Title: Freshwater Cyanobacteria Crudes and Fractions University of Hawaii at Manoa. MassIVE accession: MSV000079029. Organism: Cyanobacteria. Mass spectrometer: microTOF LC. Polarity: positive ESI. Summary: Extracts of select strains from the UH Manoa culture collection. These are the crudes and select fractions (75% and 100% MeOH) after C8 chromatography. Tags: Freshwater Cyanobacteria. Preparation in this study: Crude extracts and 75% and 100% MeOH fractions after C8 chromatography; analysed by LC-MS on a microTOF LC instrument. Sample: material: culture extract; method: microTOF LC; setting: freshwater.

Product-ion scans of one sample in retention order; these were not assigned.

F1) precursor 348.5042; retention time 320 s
193.0511 18
222.8420 15
229.8741 16
235.1034 18
253.0728 19
258.8692 19
259.1553 19
260.0719 15
268.8876 20
286.8721 15
293.8566 16
305.1704 100
307.1926 33
314.8504 15
323.1765 23
324.1596 21
331.1870 17
341.1577 25

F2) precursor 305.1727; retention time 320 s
161.0945 19
183.0215 16
205.0568 16
225.9093 18
232.8509 19
233.8983 21
240.9256 19
251.0864 19
254.8403 23
263.8999 23
270.9154 23
271.9236 21
278.1505 17
279.0975 19
282.9125 23
297.1551 24
299.1915 16
305.1712 100

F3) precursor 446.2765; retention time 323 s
236.8956 20
239.0668 24
249.1809 28
261.1593 34
279.1578 26
285.1001 22
295.1584 18
297.1718 37
299.8645 20
305.1376 45
315.1891 19
321.1709 19
323.1569 39
324.1596 20
341.1646 100
359.1769 79
360.1810 29
375.1807 21

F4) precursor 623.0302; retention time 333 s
287.9444 14
289.9445 25
290.9311 17
329.9584 14
331.9542 22
351.9617 18
363.2384 13
391.9633 15
393.9758 18
413.9767 14
414.9557 15
455.9852 19
475.9880 26
477.9868 38
540.0017 100
541.0203 12
558.0165 32
623.0286 97

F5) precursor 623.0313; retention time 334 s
269.9406 14
274.9312 18
287.9429 25
289.9385 18
329.9615 16
331.9514 29
336.9453 19
351.9571 17
413.9747 16
414.9651 21
415.9637 18
455.9751 19
475.9865 36
477.9862 24
540.0030 100
541.0076 20
558.0124 36
623.0315 97

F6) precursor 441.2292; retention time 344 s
228.9378 22
233.1720 20
269.0300 27
277.0883 21
294.7861 26
310.8510 20
315.1247 43
322.8639 22
332.9759 26
338.1724 22
347.2117 22
355.1755 21
357.3215 28
373.1892 28
378.7999 23
379.1671 22
380.1546 23
441.2268 100

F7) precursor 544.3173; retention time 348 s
253.9401 25
275.8587 21
314.8616 21
317.0485 25
323.0128 24
324.8600 42
330.2131 21
332.0808 23
353.3560 25
370.1107 21
379.1671 28
386.7894 21
413.8247 23
415.6942 25
419.1750 33
430.7091 23
511.4792 21
544.3148 100

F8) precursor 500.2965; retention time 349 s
207.0975 8
252.1756 8
257.1399 8
265.1336 9
296.0900 12
300.1515 12
335.0730 8
347.9723 11
357.8760 8
406.8131 13
413.1181 9
418.4933 10
436.8296 12
441.1571 8
452.8013 9
453.1947 8
497.2970 8
500.2989 100

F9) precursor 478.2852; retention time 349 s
277.1307 10
307.9658 9
325.3427 10
331.2174 12
335.1780 9
355.1678 14
359.9412 10
364.0893 15
366.8434 9
370.8049 10
371.0123 9
381.6662 11
392.7756 10
398.1169 10
413.9544 9
475.2881 16
476.2751 16
478.2831 100

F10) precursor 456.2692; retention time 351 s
262.1216 10
276.1658 7
328.3738 8
341.8634 8
343.8228 8
344.8401 8
346.3095 7
350.8560 14
353.8115 8
362.2670 8
375.1930 10
382.6881 9
389.2254 7
396.8460 10
413.2625 19
453.2701 42
453.7628 12
456.2713 100

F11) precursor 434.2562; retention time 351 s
182.0692 9
232.9384 10
273.8507 8
275.0757 8
290.0768 11
312.8513 8
314.8486 9
315.1616 9
332.8479 10
363.3302 8
387.2191 11
396.8206 9
410.2404 10
419.4458 8
431.2494 13
431.7706 11
432.2597 14
434.2548 100

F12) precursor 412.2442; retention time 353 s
199.0941 52
228.8507 55
230.9288 53
253.1585 52
279.2572 52
309.1752 84
323.2305 55
327.1884 72
335.8553 53
352.8649 57
355.8289 57
356.1776 72
366.8679 55
371.1722 93
376.3669 66
392.8873 53
409.2394 55
409.7706 100

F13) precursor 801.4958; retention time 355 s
366.1600 20
453.2490 16
489.1654 19
496.1977 18
509.6066 16
527.3290 16
572.7236 18
604.8322 20
606.2126 25
616.6791 25
651.6558 16
654.3599 20
654.5882 20
660.6859 20
663.6221 18
730.3488 29
758.6470 16
801.4895 100

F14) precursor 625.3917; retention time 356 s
184.1147 1
331.9516 1
375.2000 1
391.1942 1
393.9672 1
475.9991 1
477.9855 1
540.0054 1
558.0150 1
622.0294 16
623.0302 3
625.3918 100

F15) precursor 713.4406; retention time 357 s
274.9595 9
304.0072 7
314.1381 7
330.8505 7
340.8622 8
376.8123 7
416.8257 10
437.0695 7
484.1730 8
498.3442 7
502.5511 7
547.2166 7
554.3978 8
568.7335 7
583.3706 8
651.5581 7
661.3742 7
713.4396 100

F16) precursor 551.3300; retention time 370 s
183.1029 14
243.1271 11
261.1009 11
305.1642 19
319.0038 11
353.1849 16
365.0751 16
379.1759 13
460.2379 14
467.1425 14
484.9167 12
509.1174 12
528.7058 12
540.0081 16
548.3289 13
548.8375 14
549.3257 17
551.3290 100

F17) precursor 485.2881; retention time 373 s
303.1186 13
316.8285 9
323.0929 9
343.3501 9
344.1892 9
364.8251 9
372.1369 10
377.0103 9
377.3074 9
382.1271 9
404.3097 10
428.8438 13
431.3178 9
446.8658 14
460.2379 9
482.2773 14
482.7961 11
485.2870 100

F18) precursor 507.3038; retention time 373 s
245.0892 7
251.0835 8
269.1450 8
292.0998 13
328.8819 7
334.9127 8
356.8035 7
383.1496 8
385.2738 8
396.8459 8
406.2732 7
419.1716 9
420.8308 8
484.8044 8
504.3479 13
505.1866 7
505.3200 12
507.2994 100

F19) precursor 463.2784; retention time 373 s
224.8851 11
244.1221 12
269.1031 11
270.9048 16
296.0868 12
304.0961 11
318.8672 12
349.1743 11
353.8354 18
379.1645 35
397.1729 14
415.1683 13
433.1873 17
435.1923 13
451.2096 14
460.2677 12
461.3112 15
463.2737 100

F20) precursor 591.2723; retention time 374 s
284.8564 24
305.1642 23
321.8795 21
346.0959 20
363.7852 19
403.1390 19
403.2977 22
445.7750 19
462.8125 20
492.2013 20
498.2445 21
509.1138 26
518.7711 24
529.0137 21
541.3125 25
588.3436 22
589.3375 57
591.2729 100

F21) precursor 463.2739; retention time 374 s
274.8643 7
313.1671 7
314.8503 7
330.3868 8
342.8659 8
354.1353 8
359.8686 8
361.7818 8
364.3690 8
397.1717 10
415.1765 11
417.2162 7
421.7990 8
423.1617 8
433.1951 11
460.3131 26
460.8012 8
463.2774 100

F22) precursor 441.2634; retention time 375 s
166.0678 18
214.9313 15
227.0604 10
242.0845 17
250.0945 12
277.8634 11
287.1527 13
294.8299 12
311.3085 11
321.7994 12
335.0963 11
336.1941 12
343.3855 12
370.8959 12
378.6831 11
403.0673 11
419.8506 14
441.2597 100

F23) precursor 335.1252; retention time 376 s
213.8859 14
227.8681 14
233.8928 13
236.8660 20
243.1271 16
245.8683 14
247.8815 12
251.8517 14
256.8844 14
263.8811 13
264.1173 17
272.9020 13
275.9010 15
276.8972 13
294.9174 21
317.1166 12
320.8966 12
335.1270 100

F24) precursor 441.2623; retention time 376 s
226.8972 27
228.9390 18
242.8389 24
242.9085 18
244.9994 16
250.0945 26
274.8537 18
305.2087 16
327.8772 18
341.0858 18
342.3703 21
350.0922 20
359.1796 18
374.8596 20
390.0181 17
411.1576 20
438.2621 26
441.2582 100

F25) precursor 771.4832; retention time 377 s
203.0170 2
331.1752 2
356.0934 2
375.2053 3
440.7287 1
517.3541 2
643.7872 2
648.3137 2
649.8506 2
663.6877 2
685.3810 3
686.3792 3
726.4604 2
744.3523 2
748.3669 2
767.9879 2
768.4546 1
771.4839 100

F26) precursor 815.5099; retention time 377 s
247.9819 1
287.1419 1
465.4769 2
486.1949 1
493.8999 1
516.2188 1
525.5153 1
543.5543 1
584.7310 1
585.3015 1
597.7043 1
627.4108 2
697.8146 1
729.4279 1
767.4867 2
767.7163 1
813.4291 2
815.5072 100

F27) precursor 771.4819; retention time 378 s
172.1107 1
214.1097 1
243.1172 1
245.0992 1
252.1117 1
390.8620 1
391.1897 1
435.2056 1
460.8261 1
474.2680 1
507.2836 1
547.6342 1
552.9128 1
564.4090 1
581.7443 1
685.3664 3
731.4344 1
771.4833 100

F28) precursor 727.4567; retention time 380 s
271.1529 1
276.0916 1
303.1408 1
350.1995 1
375.8229 1
401.8651 1
419.2108 1
469.1148 1
510.2975 1
516.9576 1
641.3430 2
656.6937 1
667.0092 1
695.8962 1
699.2803 1
725.0776 1
725.3755 1
727.4583 100

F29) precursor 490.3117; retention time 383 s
260.0409 7
305.8438 6
312.8400 5
314.8531 10
325.1702 6
336.8841 6
374.8102 9
378.7823 9
401.1626 6
411.8388 6
422.0478 5
428.8498 6
446.8612 7
450.8593 6
468.2730 6
487.3450 12
488.3016 7
490.3115 100

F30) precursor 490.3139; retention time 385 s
291.1418 23
368.8730 24
373.1090 28
392.8215 29
393.8167 24
397.1126 30
397.4557 28
398.0914 28
410.8386 30
417.2032 25
420.3078 29
423.1224 34
429.4663 29
438.8170 25
440.7956 32
472.8778 29
487.3499 100
488.3603 29

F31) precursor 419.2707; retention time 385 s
184.1049 5
215.0591 6
282.9230 5
293.1371 8
304.3295 6
307.1368 5
315.8124 6
316.8442 5
325.1702 7
326.1826 5
331.1146 5
346.8197 6
351.8238 5
356.8757 5
379.8625 6
397.1889 5
417.2907 7
419.2748 100

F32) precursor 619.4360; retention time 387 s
247.9317 6
248.9120 7
269.9350 8
287.9526 7
331.9529 8
391.9844 6
393.9758 22
413.9899 6
415.9767 7
455.9885 12
475.9923 15
477.9787 11
540.0055 36
558.0170 15
616.7170 11
617.0432 8
617.3193 6
619.4315 100

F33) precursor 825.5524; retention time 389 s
292.1651 9
309.1639 9
312.0287 9
333.1968 9
363.1653 9
371.8541 9
430.1932 9
473.1690 8
482.7292 9
526.2315 9
543.7772 11
569.6611 9
590.1230 9
700.3427 9
763.8705 9
800.9927 10
823.3741 9
825.5543 100

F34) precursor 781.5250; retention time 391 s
316.1070 10
384.1360 9
433.1998 12
434.9796 13
438.1762 9
455.0693 12
467.2665 11
482.9674 12
495.1229 11
516.1608 14
529.9231 13
562.7292 11
572.4336 9
585.9339 12
627.6982 11
661.0954 10
733.8155 9
781.5320 100

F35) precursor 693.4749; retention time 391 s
237.1604 1
263.0513 1
282.1301 1
339.1695 1
397.1889 1
427.1576 1
430.1271 1
440.7420 1
458.8304 1
521.1549 1
545.6965 1
564.7422 1
592.1224 1
601.8727 1
603.9388 1
657.9521 1
691.3511 2
693.4745 100

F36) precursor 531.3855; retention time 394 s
225.0381 5
271.9340 7
277.0670 5
312.1413 6
324.1020 5
341.3096 5
345.1005 5
362.1213 5
370.7977 6
385.3113 6
408.2801 5
422.8130 5
441.4918 6
471.2020 6
471.4788 6
494.7928 5
515.3442 5
531.3839 100

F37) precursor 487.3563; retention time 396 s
224.0637 7
265.8815 8
267.9123 8
283.8942 7
284.8741 7
312.8400 7
334.3032 8
335.1313 6
340.3916 7
340.9210 7
353.8354 8
392.8179 7
401.7757 7
410.8353 9
433.4785 7
438.3230 7
438.8040 7
487.3568 100

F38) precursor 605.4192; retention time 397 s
204.1084 4
273.1864 3
339.3339 3
346.0129 3
350.8679 3
353.8234 3
419.3674 3
463.5259 3
475.2790 3
477.2406 3
479.7506 4
480.1556 3
509.0742 4
602.0291 4
602.2123 5
602.3641 3
603.3590 8
605.4196 100

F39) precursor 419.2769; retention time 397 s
149.0226 14
207.1617 15
265.8711 10
288.8728 11
294.8663 15
305.8327 10
312.8400 13
313.2009 12
331.9297 12
334.2100 16
334.8396 13
340.8695 10
341.0858 10
349.1385 10
350.8679 11
368.8730 10
417.2615 13
419.2764 100

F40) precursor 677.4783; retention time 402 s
261.9462 5
270.7159 6
305.0305 5
373.1583 5
443.4630 7
475.7934 6
486.7854 5
519.2357 5
538.6461 5
542.3660 5
580.7556 6
600.0287 6
617.7559 5
646.3938 6
666.8445 5
674.4754 6
675.3850 6
677.4779 100

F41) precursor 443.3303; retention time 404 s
213.9418 12
235.8957 17
245.0393 12
263.0306 17
272.1022 12
282.0690 26
327.8887 17
331.0012 17
332.8130 14
348.8647 12
351.1067 12
351.8238 15
361.8302 13
365.2578 14
367.1487 12
400.8562 13
435.2987 19
443.3289 100

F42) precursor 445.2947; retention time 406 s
195.1025 12
224.0733 11
254.9162 11
305.1677 19
309.1730 14
310.1623 14
313.1671 11
342.1934 17
346.1315 13
353.6676 11
368.8852 12
372.3337 13
375.8105 13
387.1780 17
417.8023 12
442.8054 14
443.3306 100
445.2900 19

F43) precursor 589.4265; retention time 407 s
271.2406 5
288.1149 6
293.1357 5
319.1518 6
324.1594 5
334.8162 5
350.8599 6
360.3282 6
392.7926 5
393.1717 5
394.8293 5
508.6859 6
514.8437 5
530.7452 6
544.1192 6
562.1697 7
586.4124 7
589.4255 100

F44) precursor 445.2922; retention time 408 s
153.0495 13
194.1243 13
227.8969 13
243.1271 9
243.8632 12
272.1338 9
304.8636 9
318.7989 10
322.8433 13
326.8276 10
332.8246 10
341.6629 12
342.1227 10
397.3540 12
423.7782 11
424.2377 9
443.2272 13
443.3297 100

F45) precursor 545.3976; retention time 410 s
175.0587 6
211.1166 7
279.1080 6
315.8351 9
324.8484 6
335.2129 8
370.9941 7
373.8358 7
394.3101 6
408.1126 7
439.1718 6
473.7654 6
483.7802 6
495.1898 6
506.7611 7
520.8057 6
543.3225 13
545.4035 100

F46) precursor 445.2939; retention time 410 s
208.9086 11
218.8933 12
239.8678 11
250.1146 12
251.9023 13
262.9135 15
296.1338 14
296.3423 12
322.8981 11
341.1800 11
355.2278 11
367.8697 14
374.3537 13
402.2102 15
402.8441 14
404.3224 12
425.2636 12
443.3348 100

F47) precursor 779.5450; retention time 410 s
230.0963 6
255.1809 8
274.0722 6
286.8935 6
318.1618 6
390.1313 9
453.6697 8
492.7671 7
499.1555 6
538.7496 7
548.7386 6
576.6814 8
657.6415 8
663.6547 7
688.4162 8
742.6694 6
777.4592 6
779.5441 100

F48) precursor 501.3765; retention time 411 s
195.0491 12
266.0790 12
307.1161 13
308.1783 13
309.8143 15
344.1537 12
346.0366 11
347.1522 15
360.0396 13
361.3333 14
372.4321 13
386.8839 15
391.1393 12
397.8370 14
412.4382 13
445.4923 22
467.3078 15
501.3752 100

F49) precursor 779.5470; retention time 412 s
285.1469 7
299.0039 5
337.2000 5
347.1522 4
393.1717 4
408.8212 6
433.0996 4
475.2582 4
476.2106 5
511.5222 5
550.7563 5
563.8033 5
654.8979 5
658.6554 5
676.3932 5
724.0397 5
774.0525 7
779.5460 100

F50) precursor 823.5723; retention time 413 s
227.1277 8
352.1467 8
358.4309 8
435.7244 9
469.1976 7
477.2684 7
508.1685 7
522.3343 6
523.2526 11
608.8522 7
632.8193 7
644.0190 8
699.6849 7
703.4333 6
729.7112 11
747.3466 7
821.4465 10
823.5768 100

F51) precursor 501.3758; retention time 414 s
274.0511 9
279.1613 8
293.8455 9
313.3476 9
317.3436 8
322.8637 10
337.3288 8
357.1527 8
358.8775 8
359.3512 9
368.8729 10
375.1311 9
420.7522 9
425.2361 8
431.8115 9
454.7566 8
499.3236 9
501.3727 100

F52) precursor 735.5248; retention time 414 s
269.9089 8
279.1400 8
340.1093 8
382.9998 9
436.8162 8
473.1273 8
499.0558 8
499.7681 10
511.7097 8
517.4360 9
593.7056 8
597.3458 8
599.0297 8
645.3893 8
670.3223 10
690.3745 8
733.4074 11
735.5197 100

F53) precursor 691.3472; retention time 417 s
319.1176 12
351.2261 14
353.8474 12
378.4597 12
409.1693 23
441.8267 12
457.5476 12
481.6793 13
491.8194 14
531.6854 13
588.0034 15
591.7501 19
621.0717 13
673.3233 18
679.7130 13
689.3473 16
689.7716 15
691.3484 100

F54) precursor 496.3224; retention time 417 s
187.9217 12
239.0786 13
267.8601 18
277.1518 15
278.8572 16
282.8587 13
293.8455 14
311.0948 17
334.8045 14
336.1940 13
373.8112 14
396.9272 14
400.1672 13
414.1229 16
427.7242 16
438.4965 15
466.0959 15
496.3263 100

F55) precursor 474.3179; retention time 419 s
204.9836 16
248.0521 20
260.1951 23
269.1031 17
272.8914 17
292.8956 18
301.1351 19
305.2610 20
311.2522 17
313.8781 17
331.8135 21
332.8129 15
344.3666 15
353.7994 16
384.8359 17
440.9829 21
471.2557 20
474.3138 100

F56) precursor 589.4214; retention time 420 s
161.0944 5
237.0328 6
293.1356 6
297.1878 5
347.2472 5
349.1623 6
367.1486 6
381.9027 6
385.9622 7
401.0476 7
418.0107 6
430.2196 6
432.9609 5
466.0821 5
520.6310 6
550.7712 6
587.3731 11
589.4293 100

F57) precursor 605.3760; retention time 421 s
212.0995 14
286.8611 13
305.1752 13
323.1731 11
371.8786 11
377.8275 11
396.6554 12
407.2320 14
420.6868 14
422.8470 12
464.3359 12
482.8692 12
519.8314 11
534.7472 13
551.3399 11
602.2323 13
603.4370 100
605.3788 42

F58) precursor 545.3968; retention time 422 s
219.1386 5
233.0843 7
286.7747 6
354.8313 5
379.0428 6
391.8456 6
420.8132 5
424.1982 8
428.8456 6
434.8066 6
435.0858 5
449.4433 6
453.1403 6
497.2266 5
502.2937 6
503.2371 7
543.3470 7
545.4008 100

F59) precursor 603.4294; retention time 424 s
237.0819 6
248.1324 7
296.8692 7
361.2363 9
373.2937 8
390.8229 7
393.0326 7
407.2759 8
410.8344 7
427.8692 7
447.8095 7
462.3874 7
482.2951 7
507.2491 7
541.7722 7
563.2340 7
600.0938 7
603.4365 100

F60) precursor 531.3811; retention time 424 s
227.1276 12
237.1113 11
245.1490 12
249.8526 11
294.1187 14
294.8955 11
307.2501 11
372.0999 14
375.1928 13
376.3668 12
397.8497 14
448.1468 13
452.7740 13
466.7980 18
518.0162 15
522.3196 15
529.3316 13
531.3851 100

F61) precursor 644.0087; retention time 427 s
205.9248 41
259.0447 43
326.3552 38
349.7343 50
379.2166 35
382.1020 41
388.2448 43
444.7928 35
452.7739 38
495.5587 36
521.5477 47
585.2704 41
629.2802 47
639.3950 43
640.9323 43
641.3970 64
642.4028 50
644.0072 100

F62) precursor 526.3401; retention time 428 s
212.0995 19
307.2054 13
332.8827 16
335.2596 12
354.3632 11
378.9435 11
397.3539 15
403.7842 13
421.3277 11
434.8066 13
435.4848 13
441.9070 11
469.1837 12
483.1074 12
503.2370 11
506.3450 11
523.2806 25
526.3374 100

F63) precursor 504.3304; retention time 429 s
181.0470 11
219.0631 8
305.8326 8
309.1302 11
323.1845 8
330.3867 10
359.1432 11
367.2341 10
380.1855 9
398.2058 9
408.3701 10
428.7927 9
436.8161 16
462.5107 9
501.3715 100
502.3670 34
502.8274 9
504.3303 43

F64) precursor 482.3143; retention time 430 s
224.2832 15
285.0500 9
296.9351 10
301.8989 14
337.2350 10
341.2388 10
345.1359 9
351.0827 10
353.8233 12
369.8530 12
371.2642 14
371.7925 10
373.8604 10
392.0727 11
393.1969 10
415.2003 9
479.3596 10
482.3139 100

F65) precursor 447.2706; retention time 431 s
187.9042 15
223.0629 9
234.0000 14
240.1048 13
243.8568 19
269.1030 12
270.8837 10
289.1545 9
295.3225 10
309.0405 11
323.2418 10
335.2129 9
344.8517 9
349.3529 11
354.8073 9
359.3486 11
445.3007 12
447.2680 100

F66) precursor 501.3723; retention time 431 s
192.0426 26
214.9186 18
222.9296 18
229.1593 22
274.1599 23
300.1182 25
331.8831 19
373.8604 25
376.0576 19
377.6664 22
386.8519 18
387.8304 20
416.7865 32
440.2870 20
445.2770 21
458.9804 18
499.3537 24
501.3686 100

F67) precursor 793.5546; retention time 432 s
196.9500 86
313.3024 69
365.1603 72
481.5533 94
484.1588 86
495.1614 89
508.2402 92
524.7701 75
536.4142 69
539.2527 69
539.7265 69
559.3769 75
562.2452 100
570.7722 75
592.1533 92
700.6968 81
750.3035 92
790.5894 72

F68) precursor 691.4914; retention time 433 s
246.9389 15
343.0075 14
344.2246 13
430.8148 17
433.8102 19
434.6870 16
435.2757 18
534.8061 17
543.8812 15
551.2650 15
568.8093 14
680.3945 19
687.0285 16
688.3582 18
688.9163 24
689.4191 47
689.9431 15
691.4886 100

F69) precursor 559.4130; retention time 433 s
249.1779 5
275.1391 6
280.8893 4
290.9024 5
291.2178 6
296.1228 5
331.1983 5
401.8162 5
404.2198 5
420.8306 5
457.2476 5
463.2925 5
498.8279 5
518.1612 5
527.8998 5
528.7349 5
544.5950 5
559.4119 100

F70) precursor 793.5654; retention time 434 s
218.9970 55
269.0089 100
282.2585 60
287.1850 60
357.1285 72
421.1053 57
460.2924 72
471.1603 72
472.8084 77
567.2444 60
579.5168 57
591.3779 62
602.0602 66
603.5314 70
652.4694 60
663.1292 60
731.9514 72
791.5038 81

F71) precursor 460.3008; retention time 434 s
262.9789 13
271.0936 13
275.8903 17
295.8705 16
297.0120 22
304.1293 15
315.1783 15
331.3840 19
335.0461 18
341.2506 14
355.0955 22
369.8775 16
376.8245 14
384.7108 22
426.8545 14
457.3486 100
458.2350 22
458.3497 22

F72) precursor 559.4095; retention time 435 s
182.0175 4
278.2034 5
300.1734 7
302.9631 4
321.1653 5
365.1481 4
372.0384 4
388.1695 4
393.1463 4
403.7201 6
467.1974 4
477.3101 4
477.7001 4
491.2603 5
494.8068 5
527.7826 5
557.3624 8
559.4160 100

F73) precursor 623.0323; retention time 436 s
248.9163 12
295.9254 12
331.9574 21
349.9633 23
352.9480 15
393.9638 12
413.9762 28
415.9770 19
455.9864 29
475.9890 34
477.9974 21
494.0272 15
540.0025 92
541.0146 21
558.0171 48
579.8545 14
620.3950 13
623.0291 100

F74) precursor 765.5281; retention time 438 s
249.0269 4
257.2420 4
288.1473 4
345.2306 5
375.2916 4
403.1055 4
431.1059 5
431.4898 4
486.2369 4
488.8127 4
528.5884 4
566.8345 5
605.5690 4
617.2014 4
708.4635 4
756.3132 5
762.4289 6
765.5289 100
